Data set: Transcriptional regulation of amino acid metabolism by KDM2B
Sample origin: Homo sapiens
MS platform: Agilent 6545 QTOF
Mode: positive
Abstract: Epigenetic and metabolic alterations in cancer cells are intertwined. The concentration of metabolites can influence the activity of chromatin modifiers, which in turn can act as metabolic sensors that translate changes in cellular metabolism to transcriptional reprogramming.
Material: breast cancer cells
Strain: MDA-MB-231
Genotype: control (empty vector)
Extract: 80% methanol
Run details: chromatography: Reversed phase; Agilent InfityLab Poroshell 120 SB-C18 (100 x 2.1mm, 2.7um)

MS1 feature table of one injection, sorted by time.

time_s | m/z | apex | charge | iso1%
471 | 792.4107 | 3.7e5 | 3 | 140
471 | 950.4883 | 2.2e5 | - | -
471 | 1188.1120 | 1.8e5 | - | -
471 | 596.9353 | 1.7e5 | - | -
472 | 524.2537 | 6.2e5 | 1 | 28
472 | 375.2230 | 4.4e5 | - | -
472 | 594.5603 | 3.4e5 | - | -
472 | 1188.3625 | 1.6e5 | - | -
472 | 679.4952 | 4.2e5 | - | -
472 | 366.2014 | 4.0e5 | - | -
472 | 492.7704 | 2.4e5 | - | -
473 | 277.1172 | 4.8e5 | - | -
473 | 412.2083 | 4.1e5 | 1 | 24
473 | 540.2478 | 3.5e5 | 1 | 27
473 | 460.3108 | 3.3e5 | - | -
473 | 446.2583 | 2.7e5 | 1 | 23
473 | 795.4107 | 2.6e5 | - | -
473 | 476.2873 | 2.2e5 | - | -
473 | 277.6352 | 2.2e5 | - | -
474 | 415.2531 | 5.3e5 | 1 | 20
474 | 252.5743 | 2.7e5 | - | -
475 | 206.0808 | 4.3e5 | 1 | 14
475 | 127.1115 | 2.2e5 | - | -
475 | 155.1063 | 2.1e5 | - | -
475 | 514.2563 | 1.7e5 | 2 | 63
475 | 611.8014 | 1.6e5 | 2 | 57
475 | 493.1962 | 1.6e5 | - | -
477 | 527.2952 | 4.8e5 | - | -
477 | 527.0943 | 4.4e5 | - | -
477 | 527.6974 | 2.5e5 | - | -
477 | 439.5809 | 2.4e5 | - | -
477 | 726.8919 | 1.7e5 | 2 | 94
477 | 274.1644 | 1.2e6 | - | -
477 | 658.8687 | 6.3e5 | - | -
477 | 527.4963 | 4.5e5 | - | -
477 | 658.6163 | 3.7e5 | 2 | 96
477 | 373.2436 | 3.2e5 | - | -
477 | 286.1643 | 3.0e5 | - | -
477 | 659.3694 | 2.1e5 | - | -
477 | 877.8203 | 1.9e5 | 3 | 146
477 | 439.4131 | 1.7e5 | 3 | 101
478 | 217.1065 | 4.7e5 | - | -
478 | 465.2775 | 4.3e5 | 2 | 65
479 | 302.1957 | 9.0e5 | 1 | 17
479 | 465.5275 | 4.3e5 | - | -
479 | 320.1693 | 2.5e5 | 1 | 17
479 | 314.1957 | 2.4e5 | - | -
479 | 667.0930 | 1.0e6 | 1 | 6
479 | 666.8400 | 8.2e5 | 2 | 89
479 | 888.7871 | 6.0e5 | 3 | 142
479 | 233.1856 | 4.2e5 | - | -
479 | 113.0599 | 3.7e5 | - | -
479 | 667.5922 | 3.5e5 | - | -
479 | 186.1120 | 3.4e5 | - | -
479 | 231.1699 | 3.1e5 | - | -
479 | 275.1674 | 1.7e5 | - | -
480 | 120.0807 | 5.7e5 | - | -
480 | 188.1276 | 3.9e5 | - | -
480 | 803.3920 | 2.5e5 | 2 | 88
481 | 285.6094 | 6.1e5 | 3 | 56
481 | 316.1749 | 1.8e5 | - | -
481 | 427.9109 | 1.8e5 | - | -
482 | 457.2518 | 4.4e5 | 2 | 52
482 | 913.4986 | 2.3e5 | 1 | 40
484 | 688.2949 | 7.4e5 | 1 | 29
484 | 177.1116 | 2.6e5 | - | -
485 | 332.1693 | 1.8e5 | - | -
486 | 394.1784 | 1.5e6 | 1 | 20
486 | 848.3822 | 5.8e5 | 2 | 81
486 | 364.2316 | 2.5e5 | - | -
486 | 346.1855 | 2.0e5 | - | -
487 | 382.1787 | 4.1e5 | 1 | 19
488 | 410.1735 | 1.1e6 | 1 | 19
488 | 212.5980 | 6.0e5 | - | -
488 | 424.1888 | 2.3e5 | 1 | 26
489 | 238.1068 | 1.7e5 | - | -
490 | 133.1010 | 1.2e6 | - | -
490 | 266.1591 | 2.3e5 | - | -
490 | 756.3933 | 2.0e5 | 3 | 123
490 | 231.1224 | 1.8e5 | - | -
491 | 602.3191 | 3.4e5 | 3 | 85
491 | 258.1520 | 2.6e5 | 2 | 38
491 | 127.0388 | 2.3e5 | - | -
491 | 481.2099 | 2.2e5 | - | -
491 | 368.1629 | 1.6e5 | - | -
491 | 236.1122 | 8.0e5 | 1 | 6
491 | 264.1434 | 3.3e5 | - | -
491 | 807.8486 | 1.7e5 | 2 | 100
491 | 538.9011 | 1.6e5 | 3 | 79
492 | 475.2388 | 4.0e5 | 1 | 23
492 | 717.1110 | 1.9e5 | 2 | 47
493 | 777.8833 | 1.6e5 | 2 | 47
494 | 599.3444 | 6.1e5 | 2 | 70
494 | 218.1379 | 3.5e5 | - | -
494 | 840.4227 | 2.2e5 | - | -
495 | 257.1848 | 5.1e5 | - | -
495 | 905.1477 | 2.9e5 | - | -
495 | 980.4076 | 2.1e5 | - | -
496 | 784.5298 | 2.6e5 | - | -
496 | 358.7124 | 2.3e5 | 2 | 30
496 | 306.2264 | 2.1e5 | 1 | 21
496 | 342.2379 | 1.6e5 | - | -
497 | 905.2262 | 2.4e5 | - | -
497 | 490.2841 | 1.9e5 | 1 | 21
498 | 392.1612 | 5.7e5 | 1 | 17
498 | 529.2292 | 4.8e5 | 1 | 28
498 | 459.2792 | 3.9e5 | 1 | 19
498 | 504.3376 | 2.4e5 | 1 | 27
498 | 520.3134 | 1.8e5 | - | -
498 | 904.6269 | 1.7e5 | - | -
499 | 133.0791 | 1.4e6 | - | -
499 | 830.1992 | 5.1e5 | - | -
499 | 1037.2461 | 4.0e5 | 2 | 92
499 | 830.3997 | 3.3e5 | - | -
499 | 830.0009 | 3.0e5 | - | -
499 | 649.7602 | 2.4e5 | - | -
499 | 1037.9989 | 2.3e5 | - | -
499 | 360.2009 | 2.2e5 | - | -
499 | 909.2603 | 1.9e5 | - | -
499 | 909.0606 | 1.6e5 | - | -
499 | 412.2080 | 1.6e5 | - | -
499 | 571.2957 | 1.0e6 | 2 | 57
499 | 1037.4997 | 4.7e5 | - | -
499 | 451.2545 | 4.6e5 | 1 | 24
500 | 292.1742 | 1.8e5 | - | -
501 | 226.1581 | 5.1e5 | - | -
501 | 859.9176 | 2.6e5 | 2 | 68
501 | 487.7874 | 1.7e5 | - | -
501 | 859.6670 | 1.6e5 | 2 | 146
502 | 948.2115 | 1.1e6 | 2 | 70
502 | 745.4012 | 4.9e5 | 3 | 140
502 | 758.7710 | 3.9e5 | 1 | 12
502 | 759.1726 | 3.4e5 | - | -
502 | 559.5527 | 1.8e5 | - | -
502 | 759.3701 | 1.8e5 | - | -
503 | 948.4609 | 1.0e6 | 1 | 10
503 | 313.1536 | 9.6e5 | 1 | 22
503 | 947.9623 | 5.0e5 | 1 | 62
503 | 758.9694 | 3.7e5 | - | -
504 | 331.9880 | 1.1e6 | - | -
504 | 290.1949 | 5.5e5 | - | -
504 | 182.1896 | 3.3e5 | - | -
504 | 294.9193 | 3.0e5 | - | -
504 | 758.5713 | 1.9e5 | 1 | 55
504 | 446.7282 | 1.9e5 | 2 | 56
504 | 546.3065 | 1.2e6 | 2 | 61
504 | 304.1746 | 7.0e5 | 1 | 18
504 | 364.2219 | 3.5e5 | 1 | 20
504 | 332.6563 | 3.0e5 | - | -
504 | 460.1188 | 2.2e5 | 1 | 23
504 | 213.1590 | 1.6e5 | - | -
505 | 402.1312 | 2.8e5 | - | -
505 | 626.3347 | 2.1e5 | - | -
506 | 684.7846 | 9.3e5 | 2 | 78
506 | 276.1433 | 6.2e5 | 1 | 16
506 | 183.1010 | 6.1e5 | 1 | 10
506 | 555.6438 | 2.6e5 | 3 | 80
506 | 563.3129 | 2.0e5 | 1 | 31
506 | 1122.1094 | 1.9e5 | - | -
506 | 466.2623 | 1.6e5 | 1 | 28
506 | 182.0230 | 4.2e5 | - | -
506 | 438.2296 | 3.9e5 | 1 | 24
506 | 692.7827 | 3.6e5 | 2 | 62
506 | 699.7882 | 2.5e5 | 2 | 69
506 | 497.4784 | 1.7e5 | 2 | 72
507 | 192.1224 | 4.2e5 | - | -
507 | 249.4933 | 3.9e5 | - | -
507 | 203.1273 | 2.7e5 | - | -
507 | 201.1115 | 2.1e5 | - | -
507 | 189.1116 | 1.6e5 | - | -
508 | 249.2428 | 5.7e5 | - | -
508 | 549.7800 | 2.0e5 | 2 | 35
508 | 158.1173 | 5.5e5 | - | -
508 | 111.0804 | 2.4e5 | - | -
508 | 774.1417 | 1.7e5 | 2 | 48
508 | 585.3120 | 1.6e5 | 3 | 86
508 | 197.0058 | 1.6e5 | - | -
509 | 673.6912 | 2.0e5 | 3 | 115
509 | 129.0908 | 1.7e5 | - | -
510 | 86.0968 | 2.6e5 | - | -
511 | 176.1430 | 2.4e5 | - | -
511 | 128.1067 | 5.5e5 | - | -
511 | 166.0859 | 2.1e5 | - | -
511 | 266.1014 | 2.1e5 | - | -
512 | 544.9584 | 2.5e5 | 3 | 70
513 | 109.1013 | 6.9e5 | - | -
513 | 344.2535 | 2.4e5 | 1 | 20
513 | 534.2860 | 1.8e5 | 3 | 106
515 | 332.3224 | 7.5e5 | - | -
515 | 374.2165 | 1.7e5 | - | -
516 | 657.7278 | 5.1e5 | 3 | 110
516 | 332.2062 | 4.1e5 | 1 | 17
516 | 276.1796 | 3.5e5 | - | -
516 | 360.2366 | 3.5e5 | 1 | 22
516 | 299.6249 | 2.1e5 | - | -
516 | 277.1179 | 2.1e5 | - | -
516 | 336.2000 | 2.0e5 | 1 | 18
516 | 406.2428 | 2.0e5 | 1 | 20
516 | 493.5489 | 1.9e5 | 2 | 53
516 | 493.7986 | 1.7e5 | - | -
